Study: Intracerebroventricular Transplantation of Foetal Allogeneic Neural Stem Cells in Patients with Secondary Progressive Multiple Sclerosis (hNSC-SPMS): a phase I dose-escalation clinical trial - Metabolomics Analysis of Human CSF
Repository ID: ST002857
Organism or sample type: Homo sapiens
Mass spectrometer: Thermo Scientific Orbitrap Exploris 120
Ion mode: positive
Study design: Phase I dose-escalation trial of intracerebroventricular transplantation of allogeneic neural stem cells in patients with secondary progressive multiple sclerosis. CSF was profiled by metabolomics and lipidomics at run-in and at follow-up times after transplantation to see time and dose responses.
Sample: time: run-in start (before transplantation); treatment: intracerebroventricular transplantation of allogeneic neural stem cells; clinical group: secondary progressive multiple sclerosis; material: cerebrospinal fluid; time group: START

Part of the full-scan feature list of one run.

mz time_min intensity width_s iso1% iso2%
245.1356 0.70 3.2e5 1 - -
170.0326 0.70 2.6e5 2 - -
83.0217 0.70 2.6e5 5 - -
163.0601 0.70 1.6e5 2 - -
138.0550 0.70 8.6e4 2 - -
129.0547 0.70 2.1e5 2 - -
159.0630 0.70 1.5e5 1 - -
579.1715 0.70 1.1e5 2 - -
217.0681 0.70 1.1e5 1 - -
274.0920 0.71 7.8e5 1 - -
256.0927 0.71 7.7e5 1 - -
211.0689 0.71 7.7e5 1 - -
165.0546 0.71 7.6e5 1 - -
245.0767 0.71 7.6e5 1 - -
417.0615 0.71 7.1e5 1 - -
247.1288 0.71 7.0e5 1 - -
365.1739 0.71 6.8e5 1 - -
247.0923 0.71 5.9e5 1 - -
291.0699 0.71 5.9e5 1 - -
283.1399 0.71 5.8e5 1 - -
248.1491 0.71 5.7e5 1 - -
173.0420 0.71 5.5e5 1 - -
171.1127 0.71 5.4e5 1 - -
278.1246 0.71 5.3e5 1 - -
233.1132 0.71 5.0e5 1 - -
189.0733 0.71 4.9e5 2 - -
212.1030 0.71 4.9e5 1 - -
367.1498 0.71 4.9e5 1 - -
349.0616 0.71 4.8e5 1 - -
257.0743 0.71 4.7e5 1 - -
295.0593 0.71 4.6e5 1 - -
153.0407 0.71 4.6e5 1 - -
157.0971 0.71 4.4e5 1 - -
261.1443 0.71 4.3e5 1 - -
290.1597 0.71 4.3e5 1 - -
186.1124 0.71 3.9e5 1 - -
217.1293 0.71 3.6e5 1 - -
217.1546 0.71 3.6e5 1 - -
178.0861 0.71 3.4e5 1 - -
152.0473 0.71 2.9e5 1 - -
